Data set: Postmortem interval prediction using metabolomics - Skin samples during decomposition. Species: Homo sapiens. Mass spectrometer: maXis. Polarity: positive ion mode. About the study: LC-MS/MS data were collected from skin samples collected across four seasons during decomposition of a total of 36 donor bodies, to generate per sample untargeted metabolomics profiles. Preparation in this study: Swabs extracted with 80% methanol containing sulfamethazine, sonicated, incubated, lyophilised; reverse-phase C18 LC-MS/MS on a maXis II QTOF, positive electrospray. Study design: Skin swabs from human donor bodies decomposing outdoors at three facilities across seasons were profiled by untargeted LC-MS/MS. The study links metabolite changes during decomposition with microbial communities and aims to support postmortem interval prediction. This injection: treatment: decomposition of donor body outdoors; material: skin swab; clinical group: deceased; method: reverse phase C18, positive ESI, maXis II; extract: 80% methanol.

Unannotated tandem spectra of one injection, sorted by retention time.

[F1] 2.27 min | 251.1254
251.1259 <100> / 235.0901 <7> / 238.9411 <6> / 231.0536 <5> / 221.0292 <4> / 183.0103 <4> / 215.0184 <4> / 205.0470 <4> / 163.0453 <3> / 213.0295 <3>

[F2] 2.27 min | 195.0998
195.0981 <100> / 151.0416 <10> / 150.0522 <8> / 172.9850 <8> / 167.0529 <7> / 155.0677 <7> / 163.0717 <5>

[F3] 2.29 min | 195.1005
166.0832 <100> / 96.0839 <99> / 159.1079 <88> / 117.0468 <62> / 134.1096 <55> / 167.0624 <55> / 178.1266 <54>

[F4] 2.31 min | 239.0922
239.0947 <100> / 163.0778 <59> / 123.1183 <27> / 181.0575 <24> / 117.0940 <18> / 223.1139 <18> / 210.9945 <15> / 197.0748 <13> / 210.1291 <12> / 222.0694 <9>

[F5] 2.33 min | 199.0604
199.0629 <100> / 155.0730 <73> / 140.0470 <44> / 123.0448 <35> / 173.0821 <25> / 95.0500 <25> / 167.1941 <16> / 106.0373 <15> / 128.1145 <15> / 139.9855 <12>

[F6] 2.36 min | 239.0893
239.0879 <100> / 163.0787 <75> / 77.0645 <18> / 223.0698 <13> / 221.0872 <12> / 179.0985 <11> / 220.0945 <11> / 163.0509 <10> / 165.0729 <10> / 175.0806 <9>

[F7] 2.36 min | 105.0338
105.0336 <100> / 103.0593 <11>

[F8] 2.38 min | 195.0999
195.0980 <100> / 149.1335 <29> / 179.1395 <16> / 150.1031 <16> / 149.0518 <15> / 181.0548 <13> / 177.0791 <10> / 190.9915 <4> / 179.0739 <3>

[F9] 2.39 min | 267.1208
267.1186 <100> / 249.1036 <29> / 264.0568 <18> / 225.0668 <17> / 125.0811 <11> / 149.1286 <11> / 207.1015 <11> / 139.1184 <10> / 231.1382 <9> / 244.8968 <9>

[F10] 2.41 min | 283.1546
283.1507 <100> / 213.1909 <11> / 281.1304 <11> / 277.0233 <10> / 264.1095 <8> / 99.1150 <7> / 265.2541 <7> / 266.1360 <7> / 164.1571 <6> / 125.0604 <6>

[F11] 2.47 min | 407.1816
233.0817 <100> / 268.0730 <81> / 249.0975 <63> / 237.1314 <56> / 233.0538 <51> / 234.0828 <48> / 405.1602 <46> / 261.1376 <39> / 326.9935 <39> / 235.0737 <37>

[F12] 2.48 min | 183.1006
183.1040 <100> / 165.0897 <23> / 123.0832 <17> / 118.0550 <15> / 155.0686 <13> / 159.9667 <12> / 167.0349 <11> / 177.9646 <10>

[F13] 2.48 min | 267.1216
249.1126 <100> / 265.1508 <70> / 247.2434 <51> / 243.0534 <49> / 249.1508 <49> / 265.2646 <47> / 249.0688 <47> / 137.0590 <45> / 205.1243 <41> / 250.1088 <39>

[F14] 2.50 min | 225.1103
207.1441 <100> / 179.1319 <58> / 121.1203 <46> / 197.0476 <46> / 149.0941 <45> / 191.1041 <43> / 121.1029 <42> / 181.0799 <41> / 143.0939 <40> / 137.0489 <30>

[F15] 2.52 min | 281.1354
281.1346 <100> / 265.1461 <18> / 252.1333 <8> / 279.1119 <8> / 151.1412 <7> / 177.1148 <7> / 97.0991 <7> / 185.1566 <6> / 135.1122 <6> / 195.0939 <6>

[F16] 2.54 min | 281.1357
281.1387 <100> / 279.1135 <10> / 221.0792 <8> / 263.1448 <8> / 265.1454 <8> / 111.0875 <8> / 121.1011 <8> / 264.1705 <8> / 266.0492 <7> / 263.2444 <7>

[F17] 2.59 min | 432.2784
415.2583 <100> / 416.2617 <54> / 233.0848 <36> / 133.0903 <31> / 415.1883 <20> / 177.0888 <19> / 147.0449 <18> / 186.0470 <18> / 163.0725 <16> / 221.1310 <15>

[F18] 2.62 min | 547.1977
337.1045 <100> / 338.1077 <20> / 233.0810 <17> / 297.1657 <5>

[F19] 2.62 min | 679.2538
365.1359 <100> / 337.1044 <57> / 366.1353 <28> / 338.1121 <16> / 367.1468 <5>

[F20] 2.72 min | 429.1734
251.1273 <100> / 233.1182 <45> / 179.0546 <27> / 252.1326 <18> / 181.0929 <15> / 133.0495 <15> / 221.1132 <15> / 234.1201 <14> / 233.0808 <12> / 201.0910 <12>

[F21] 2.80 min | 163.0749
163.0730 <100> / 134.0675 <14> / 105.0370 <14> / 135.0800 <13> / 139.9845 <12> / 103.0553 <9>

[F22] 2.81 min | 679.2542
365.1364 <100> / 337.1023 <60> / 366.1411 <22> / 338.1061 <20> / 367.1493 <5>

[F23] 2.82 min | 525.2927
525.2858 <100> / 337.1092 <53> / 267.1470 <44> / 281.1482 <36> / 283.1582 <24> / 338.1120 <23> / 297.1610 <21> / 247.0881 <19> / 337.0752 <19> / 217.0487 <17>

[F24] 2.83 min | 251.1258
251.1293 <100> / 235.1359 <9> / 234.1348 <8> / 225.0089 <7> / 154.9654 <6> / 194.1069 <5> / 203.1253 <5> / 217.1405 <5> / 249.1131 <5> / 100.9842 <5>

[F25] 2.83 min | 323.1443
323.1436 <100> / 305.1364 <17> / 321.0975 <13> / 321.1675 <11> / 243.0897 <10> / 289.1692 <10> / 319.1228 <9> / 85.0702 <9> / 105.0365 <9> / 123.0491 <9>

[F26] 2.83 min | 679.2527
365.1344 <100> / 337.1076 <55> / 366.1387 <18> / 338.1096 <10>

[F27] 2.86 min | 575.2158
337.1082 <100> / 365.1367 <91> / 365.1006 <49> / 366.1356 <43> / 261.1068 <39> / 337.0608 <18> / 250.1059 <18> / 443.1664 <14> / 417.1492 <12> / 233.0803 <12>

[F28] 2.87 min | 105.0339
105.0352 <100> / 103.3657 <7>

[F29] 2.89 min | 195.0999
195.0974 <100> / 97.9901 <16> / 177.0782 <12> / 177.9906 <12> / 149.0954 <11> / 133.0826 <11>

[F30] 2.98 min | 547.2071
547.2131 <100> / 337.1067 <89> / 285.1301 <53> / 545.2656 <20> / 337.0695 <19> / 338.0995 <18> / 267.1638 <15> / 319.1071 <12> / 305.1492 <8> / 285.0964 <8>

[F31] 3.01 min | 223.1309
223.1298 <100> / 163.1111 <8> / 207.1379 <7> / 173.0447 <7> / 143.1206 <6> / 125.0964 <6> / 190.0236 <6> / 209.0465 <5> / 199.0503 <5> / 181.1232 <5>

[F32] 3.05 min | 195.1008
177.0963 <100> / 139.0787 <47> / 120.0626 <38> / 166.1242 <37> / 135.0651 <36> / 137.0919 <22>

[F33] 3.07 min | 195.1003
164.1425 <100> / 179.0953 <100> / 160.9860 <93> / 179.1131 <80> / 177.0626 <74> / 109.0684 <67> / 176.9942 <23> / 168.0985 <22>

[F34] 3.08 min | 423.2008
167.0671 <100> / 423.1946 <75> / 387.1806 <34> / 193.0825 <34> / 249.1106 <27> / 421.1835 <27> / 225.1133 <24> / 405.2014 <24> / 219.1011 <24> / 265.1384 <23>

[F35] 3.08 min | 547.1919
337.1013 <100> / 338.1018 <23> / 233.0773 <20> / 307.1539 <12> / 267.1522 <8> / 547.1908 <6> / 365.1259 <6> / 234.0908 <6> / 265.1446 <5> / 237.1540 <5>

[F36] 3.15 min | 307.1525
307.1515 <100> / 305.1454 <6> / 243.1563 <3> / 105.0366 <3> / 207.1314 <3> / 251.1672 <3> / 229.0497 <3> / 305.1152 <2> / 289.1133 <2> / 162.0288 <2>

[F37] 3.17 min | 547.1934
337.1049 <100> / 338.1033 <23> / 233.0762 <17> / 307.1511 <12> / 265.1443 <8> / 181.0499 <8> / 339.1116 <6> / 309.1496 <5> / 87.0465 <5> / 337.0086 <5>

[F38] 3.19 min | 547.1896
337.1048 <100> / 233.0701 <16> / 338.1072 <16> / 307.1389 <8> / 337.0358 <8> / 283.1310 <5> / 339.1145 <5> / 303.0878 <4> / 133.9581 <4> / 265.1259 <4>

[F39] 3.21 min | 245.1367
245.1358 <100> / 121.1062 <17> / 139.1108 <10> / 120.0797 <10> / 174.1053 <9> / 228.1369 <9> / 97.0604 <8> / 107.0847 <8> / 183.1391 <8> / 189.0489 <8>

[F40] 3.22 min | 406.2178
149.0552 <100> / 234.0615 <95> / 233.0853 <85> / 234.0843 <73> / 185.1096 <70> / 261.1075 <70> / 87.0471 <67> / 203.0745 <65> / 135.0806 <62> / 231.0945 <60>

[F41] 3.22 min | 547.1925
337.1044 <100> / 338.1138 <16> / 233.0816 <12> / 338.0564 <5> / 337.1653 <4> / 231.1013 <4> / 337.0022 <4>

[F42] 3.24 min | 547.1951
337.1013 <100> / 338.1077 <27> / 233.0761 <10> / 337.0464 <6> / 182.0428 <5> / 307.1552 <5> / 339.0932 <4>

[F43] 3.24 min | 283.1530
261.0266 <100> / 235.1373 <96> / 265.2520 <81> / 105.0348 <75> / 149.9871 <75> / 149.1310 <74> / 168.1513 <74> / 95.0839 <73> / 166.0951 <73> / 228.9963 <71>

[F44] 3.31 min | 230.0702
105.0326 <100> / 197.0117 <76> / 150.0643 <54> / 215.0206 <53> / 212.1004 <43> / 160.9928 <41> / 149.0570 <34> / 230.0690 <25> / 181.0395 <22> / 106.0369 <20>

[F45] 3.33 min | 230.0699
150.0670 <100> / 215.0183 <43> / 160.9892 <41> / 105.0324 <40> / 149.0610 <36> / 212.1022 <36> / 197.0051 <31> / 165.0231 <21> / 106.0382 <21> / 77.0470 <20>

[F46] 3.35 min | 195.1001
195.0983 <100> / 177.1317 <13> / 109.0658 <9> / 135.0418 <6> / 178.1322 <6> / 179.0039 <5> / 167.1066 <4>

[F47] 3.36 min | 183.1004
138.1361 <100> / 91.0457 <94> / 141.1250 <87> / 165.1320 <84> / 159.9706 <82> / 95.0825 <81> / 155.1092 <78> / 141.9627 <73> / 166.0869 <64> / 177.9629 <63>

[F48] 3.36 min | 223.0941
223.0926 <100> / 183.1017 <9> / 143.1125 <7> / 137.0664 <7> / 205.1113 <7> / 162.0957 <6> / 181.1248 <6> / 195.1151 <6> / 147.0597 <6> / 207.1404 <5>

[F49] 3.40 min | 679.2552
365.1387 <100> / 337.1010 <46> / 366.1396 <22> / 338.1093 <10> / 351.1732 <7> / 366.0770 <7> / 467.1536 <5> / 183.0996 <5> / 181.0499 <5> / 335.1776 <4>

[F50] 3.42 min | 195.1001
195.0978 <100> / 153.1254 <22> / 105.0326 <22> / 191.0638 <14> / 179.1085 <14> / 167.0721 <11> / 138.0910 <6>

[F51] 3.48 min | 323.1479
323.1442 <100> / 289.1438 <6> / 294.1713 <6> / 207.0960 <6> / 247.2450 <6> / 170.0921 <6> / 204.1146 <6> / 237.0504 <6> / 277.1761 <5> / 271.1283 <5>

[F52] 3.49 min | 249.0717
249.0751 <100> / 151.1139 <47> / 187.0008 <36> / 187.0321 <32> / 88.0006 <29> / 197.0020 <29> / 129.0510 <28> / 105.0260 <27> / 210.0364 <26> / 225.0872 <25>

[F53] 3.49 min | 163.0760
163.0788 <100> / 105.0318 <40> / 105.0178 <13>

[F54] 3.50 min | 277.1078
277.1055 <100> / 180.0723 <10> / 232.0884 <10> / 111.0806 <10> / 91.0517 <8> / 191.1492 <8> / 181.0814 <7> / 259.1916 <7> / 90.0622 <7> / 173.0572 <7>

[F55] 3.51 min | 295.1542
295.1516 <100> / 293.1346 <38> / 216.0323 <25> / 139.0376 <24> / 166.9862 <24> / 105.0371 <21> / 273.0781 <21> / 191.1072 <20> / 293.2070 <20> / 205.1585 <19>

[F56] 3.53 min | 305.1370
263.1044 <100> / 105.0348 <78> / 181.0537 <71> / 225.1646 <66> / 277.1243 <64> / 123.0451 <62> / 173.1273 <60> / 297.1715 <60> / 303.1626 <57> / 125.0599 <54>

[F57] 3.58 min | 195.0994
195.0988 <100> / 133.0910 <20> / 177.0535 <17> / 177.1322 <16> / 95.0869 <16> / 119.0691 <13> / 153.1274 <13> / 113.0606 <13> / 124.9389 <13> / 135.1166 <12>

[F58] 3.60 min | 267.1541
267.1561 <100> / 151.0669 <10> / 101.0607 <10> / 263.0666 <10> / 245.0489 <9> / 185.0410 <9> / 249.1523 <9> / 233.0747 <9> / 161.8719 <8> / 119.0777 <8>

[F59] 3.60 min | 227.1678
209.1539 <100> / 149.0619 <95> / 211.0979 <57> / 167.1390 <38> / 194.0823 <30> / 200.1733 <29> / 217.0773 <25> / 81.0481 <24> / 212.0970 <24> / 169.1240 <24>

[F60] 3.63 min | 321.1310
321.1326 <100> / 319.1442 <40> / 197.0608 <26> / 99.0462 <25> / 195.1130 <23> / 151.1152 <20> / 195.0566 <18> / 255.0244 <17> / 305.1699 <16> / 261.1231 <15>

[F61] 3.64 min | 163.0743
163.0776 <100> / 145.0905 <12> / 106.0401 <10> / 145.0732 <7>

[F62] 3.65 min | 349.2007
349.1995 <100> / 313.1561 <28> / 149.0679 <20> / 121.0679 <19> / 272.1406 <17> / 109.0576 <17> / 333.2920 <17> / 324.0362 <17> / 140.0536 <15> / 251.1281 <14>

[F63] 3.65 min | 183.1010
183.0977 <100> / 159.9718 <56> / 165.0966 <24> / 180.1030 <18> / 137.0916 <17> / 141.9446 <15> / 165.0800 <14> / 99.0398 <13> / 177.9818 <13> / 161.1031 <11>

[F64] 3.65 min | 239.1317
163.0767 <100> / 117.0966 <23> / 164.0329 <20> / 135.0979 <16> / 223.1169 <15> / 105.0378 <14> / 234.0556 <14> / 221.1164 <13> / 189.0217 <11> / 153.0596 <9>

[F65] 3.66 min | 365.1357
365.1345 <100> / 363.1853 <5> / 249.1147 <2> / 363.1144 <2> / 250.1170 <2> / 183.0983 <2> / 167.0774 <1> / 225.0988 <1> / 235.0854 <1> / 227.0660 <1>

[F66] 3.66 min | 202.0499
202.0484 <100> / 175.0064 <17> / 115.1176 <12> / 180.0006 <11> / 183.1099 <10>

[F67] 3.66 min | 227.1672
209.1539 <100> / 211.0946 <88> / 163.1136 <61> / 149.0543 <48> / 211.0662 <45> / 209.1160 <39> / 183.1369 <36> / 83.0889 <35> / 110.0645 <30> / 99.0603 <29>

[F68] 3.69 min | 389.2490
389.2546 <100> / 233.0704 <7> / 251.1304 <6> / 99.0447 <5> / 229.0709 <5> / 387.1642 <5> / 371.0977 <5> / 352.2076 <4> / 370.1251 <4> / 387.2389 <4>

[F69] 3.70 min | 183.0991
183.0969 <100> / 101.9554 <17> / 165.0201 <17> / 159.9707 <14> / 141.9518 <13> / 147.1128 <11> / 179.0078 <10> / 141.9252 <5> / 111.9859 <5> / 146.0155 <5>

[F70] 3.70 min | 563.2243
337.0949 <100> / 338.1052 <37> / 181.0441 <15> / 365.1322 <14> / 95.0484 <12> / 563.2251 <11> / 339.1122 <11> / 351.1129 <10> / 125.1003 <9> / 279.1658 <9>

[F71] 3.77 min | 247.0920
247.0880 <100> / 149.0974 <22> / 211.1342 <20> / 205.0746 <14> / 211.1691 <14> / 231.1119 <14> / 243.0498 <13> / 108.0588 <11> / 231.1488 <8> / 163.1312 <7>

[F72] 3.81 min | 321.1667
321.1662 <100> / 319.2213 <30> / 319.1507 <25> / 163.1146 <20> / 183.1027 <18> / 181.0743 <17> / 160.0738 <17> / 260.8797 <16> / 268.1524 <16> / 179.0721 <16>

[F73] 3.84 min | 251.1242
232.1795 <100> / 233.1086 <84> / 215.0943 <80> / 235.0292 <73> / 245.0879 <73> / 105.0616 <71> / 209.1128 <52> / 197.0194 <51> / 232.0874 <51> / 169.0431 <48>

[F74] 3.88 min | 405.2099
387.1969 <100> / 213.1171 <63> / 245.1158 <46> / 388.1882 <43> / 403.1929 <42> / 389.1898 <41> / 231.1136 <38> / 205.0851 <38> / 233.0712 <35> / 276.0663 <34>

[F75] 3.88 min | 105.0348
105.0349 <100> / 105.0710 <6>

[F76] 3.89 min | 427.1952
427.1993 <100> / 425.2051 <16> / 425.2440 <10> / 233.0797 <8> / 233.0600 <8> / 249.0767 <7> / 202.0436 <7> / 99.0313 <6> / 199.9271 <6> / 251.1645 <6>

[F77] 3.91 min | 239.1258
239.1250 <100> / 163.0737 <31> / 176.0817 <14> / 151.0710 <11> / 163.0176 <11> / 168.9924 <10> / 164.0786 <10> / 105.0307 <9> / 162.9960 <9> / 181.0909 <9>

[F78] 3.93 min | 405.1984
269.1386 <100> / 405.1945 <100> / 233.0821 <74> / 123.0443 <73> / 385.2062 <68> / 387.2015 <52> / 227.1208 <51> / 373.2167 <46> / 403.1828 <42> / 123.0825 <41>

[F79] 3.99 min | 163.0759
163.0794 <100> / 105.0337 <36> / 91.0521 <6>

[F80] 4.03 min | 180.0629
105.0342 <100> / 135.0826 <20> / 115.0079 <18> / 173.0107 <14> / 105.0030 <13> / 175.0674 <13> / 112.9919 <12> / 91.0571 <10> / 106.0084 <10> / 151.0214 <9>

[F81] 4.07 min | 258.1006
164.0785 <100> / 163.0817 <69> / 240.1296 <53> / 197.0123 <52> / 215.0219 <40> / 160.9917 <37> / 239.1322 <31> / 105.0248 <28> / 117.0965 <26> / 239.1639 <22>

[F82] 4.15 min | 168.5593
105.0340 <100> / 123.1199 <24> / 106.0360 <23> / 109.0256 <20> / 127.1535 <19> / 117.0901 <5>

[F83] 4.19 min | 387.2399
387.2375 <100> / 189.1155 <24> / 178.1320 <21> / 163.1454 <20> / 227.1015 <20> / 235.1871 <19> / 245.1507 <19> / 97.0973 <18> / 265.2505 <17> / 125.0993 <17>

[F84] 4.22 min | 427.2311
425.2023 <100> / 261.1089 <73> / 425.2330 <56> / 411.2206 <48> / 411.2541 <44> / 125.0939 <42> / 221.1170 <38> / 259.0610 <36> / 195.1201 <33> / 381.2065 <33>

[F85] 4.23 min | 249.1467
249.1454 <100> / 195.1679 <5> / 172.9896 <4> / 219.0518 <4> / 130.9644 <4> / 245.0625 <4> / 187.1503 <3> / 214.1205 <3> / 185.0619 <3> / 161.0591 <3>

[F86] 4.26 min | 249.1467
249.1430 <100> / 195.0144 <12> / 245.1340 <10> / 185.0414 <10> / 191.0933 <8> / 215.0182 <8> / 247.0674 <7> / 175.1117 <6>

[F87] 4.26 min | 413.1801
149.0605 <100> / 235.1345 <85> / 411.1869 <60> / 193.0663 <49> / 307.1135 <40> / 193.0868 <40> / 203.0889 <40> / 175.0991 <39> / 397.2076 <39> / 411.2152 <33>

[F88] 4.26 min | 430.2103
415.2328 <100> / 235.1363 <98> / 245.1416 <82> / 295.1616 <67> / 227.1194 <63> / 430.2167 <48> / 189.1128 <43> / 397.2157 <39> / 245.1172 <35> / 203.0929 <30>

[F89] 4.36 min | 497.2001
261.1087 <100> / 497.1978 <64> / 262.1184 <17> / 437.1819 <13> / 261.0575 <13> / 235.1338 <10> / 495.1720 <7> / 337.1010 <7> / 338.1055 <7> / 495.2237 <7>

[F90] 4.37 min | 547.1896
337.1040 <100> / 338.1064 <27> / 233.0758 <23> / 339.1069 <7> / 338.0555 <5> / 245.1424 <4>

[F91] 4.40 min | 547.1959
337.1048 <100> / 233.0766 <17> / 338.1014 <14> / 338.0667 <5> / 234.0809 <4>

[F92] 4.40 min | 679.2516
365.1355 <100> / 337.1012 <42> / 366.1387 <23> / 338.1110 <10> / 351.2141 <6> / 367.1668 <5>

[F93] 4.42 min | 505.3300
505.3326 <100> / 267.1548 <16> / 261.1050 <13> / 265.1399 <11> / 227.1303 <11> / 181.1030 <10> / 503.2691 <10> / 263.0800 <9> / 261.1830 <8> / 191.1267 <8>

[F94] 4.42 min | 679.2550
365.1383 <100> / 337.1030 <57> / 366.1418 <19> / 338.1039 <11> / 367.1414 <6> / 337.0400 <5> / 335.1805 <5>

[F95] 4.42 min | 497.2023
261.1089 <100> / 497.1956 <42> / 337.1013 <12> / 262.1199 <11> / 259.0992 <9> / 437.1802 <8> / 233.0868 <8> / 312.1680 <7> / 133.0970 <7> / 443.2463 <6>

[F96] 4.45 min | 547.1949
337.1046 <100> / 338.1105 <23> / 233.0811 <22> / 261.0815 <6> / 339.1151 <5> / 261.1059 <5>

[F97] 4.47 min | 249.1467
249.1468 <100> / 119.0916 <14> / 95.0496 <12> / 179.0043 <10> / 197.0095 <9> / 148.1895 <8> / 233.1805 <8> / 115.1099 <8> / 133.1001 <6> / 233.1454 <6>

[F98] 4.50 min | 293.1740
183.1020 <100> / 97.0244 <81> / 175.1157 <74> / 215.0297 <69> / 231.0751 <65> / 91.0507 <62> / 113.0897 <60> / 246.1454 <59> / 135.0751 <57> / 177.0683 <57>

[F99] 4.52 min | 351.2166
349.1953 <100> / 349.1605 <60> / 281.1252 <46> / 119.0887 <43> / 151.1017 <41> / 229.9968 <39> / 245.0516 <39> / 273.1423 <39> / 195.1052 <38> / 211.0765 <37>

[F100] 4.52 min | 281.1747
129.0905 <100> / 223.0910 <96> / 235.1235 <89> / 215.0109 <81> / 211.0675 <76> / 275.1246 <74> / 105.0399 <72> / 219.0311 <69> / 235.2021 <63> / 263.2205 <62>

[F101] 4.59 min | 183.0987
183.1013 <100> / 159.9656 <38> / 95.0876 <36> / 123.1213 <17> / 177.9883 <15> / 162.0011 <15> / 119.0829 <14> / 111.0371 <14> / 138.0584 <10> / 141.9667 <10>

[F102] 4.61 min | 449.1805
449.1782 <100> / 149.0517 <20> / 229.0670 <16> / 327.1470 <14> / 237.0748 <13> / 193.0793 <12> / 447.2260 <11> / 149.0262 <10> / 341.0936 <9> / 243.0843 <8>

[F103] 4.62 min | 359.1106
163.0785 <100> / 193.0521 <91> / 149.0572 <45> / 105.0351 <29> / 325.2046 <18> / 357.1611 <15> / 177.0751 <15> / 196.1058 <14> / 95.0826 <14> / 93.0695 <12>

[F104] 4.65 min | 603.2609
365.1387 <100> / 261.1093 <24> / 366.1372 <20> / 337.0873 <13> / 261.0760 <12> / 601.2466 <9> / 182.0957 <7> / 585.4114 <7> / 233.0824 <6> / 275.0991 <6>

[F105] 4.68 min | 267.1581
123.0806 <100> / 125.0846 <84> / 234.0266 <64> / 132.0282 <63> / 245.0362 <61> / 249.1592 <61> / 233.1630 <51> / 174.9883 <48> / 181.1303 <40> / 247.2337 <37>

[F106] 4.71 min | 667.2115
337.1038 <100> / 353.0978 <73> / 338.1077 <24> / 354.0993 <16> / 609.2473 <14> / 353.0396 <8> / 353.1967 <7> / 353.0054 <7> / 337.0272 <6> / 549.2241 <6>

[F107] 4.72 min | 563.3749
563.3758 <100> / 353.0815 <13> / 561.3543 <7> / 337.1032 <6> / 323.1896 <5> / 233.0789 <5> / 374.1907 <4> / 387.1898 <4> / 199.0515 <3> / 560.3386 <3>

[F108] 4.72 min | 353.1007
351.2069 <100> / 351.1451 <47> / 197.0770 <42> / 114.0960 <38> / 191.0921 <35> / 285.1203 <35> / 221.1216 <34> / 123.0466 <33> / 334.2996 <31> / 291.1538 <29>

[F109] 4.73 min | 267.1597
267.1580 <100> / 265.2457 <12> / 155.1128 <10> / 193.1287 <8> / 85.0679 <7> / 265.1407 <7> / 239.9905 <7> / 86.0947 <7> / 105.0348 <7> / 198.9511 <7>

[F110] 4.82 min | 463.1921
463.1902 <100> / 347.1162 <6> / 377.2350 <4> / 461.3062 <4> / 341.1573 <4> / 281.1298 <4> / 227.1312 <4> / 443.2787 <4> / 243.0858 <3> / 261.0774 <3>

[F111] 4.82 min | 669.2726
669.2653 <100> / 609.2465 <34> / 549.2332 <23> / 610.2538 <14> / 337.1107 <13> / 429.1974 <11> / 355.2512 <9> / 353.1039 <9> / 667.3167 <8> / 227.1426 <8>

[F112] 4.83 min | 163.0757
163.0737 <100> / 105.0350 <19>

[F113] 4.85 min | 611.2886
365.1366 <100> / 366.1396 <22> / 609.2418 <12> / 367.1475 <5>

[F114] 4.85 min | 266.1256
247.1458 <100> / 117.0199 <78> / 245.0596 <76> / 248.1577 <70> / 109.0867 <67> / 175.0803 <67> / 145.0871 <66> / 105.0312 <64> / 163.0713 <64> / 99.0779 <61>

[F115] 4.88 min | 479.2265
233.0811 <100> / 234.0809 <44> / 233.0351 <26> / 269.1513 <20> / 477.2324 <20> / 267.1638 <13> / 333.1697 <13> / 170.1015 <11> / 235.0894 <10> / 461.1842 <9>

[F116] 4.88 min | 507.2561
261.1124 <100> / 505.2811 <24> / 505.2445 <24> / 504.2743 <12> / 262.1421 <12> / 269.1356 <12> / 262.0995 <10> / 375.1268 <10> / 207.1311 <10> / 232.1115 <9>

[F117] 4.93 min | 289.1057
289.1017 <100> / 273.0657 <17> / 212.1950 <16> / 253.2248 <13> / 287.0670 <13> / 233.0851 <12> / 270.1650 <12> / 157.0742 <11> / 193.1137 <10> / 133.0831 <8>

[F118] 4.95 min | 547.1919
337.1023 <100> / 338.0993 <35> / 233.0739 <25> / 233.0483 <14> / 261.1137 <11> / 335.0903 <7> / 233.2302 <7> / 339.1111 <5>
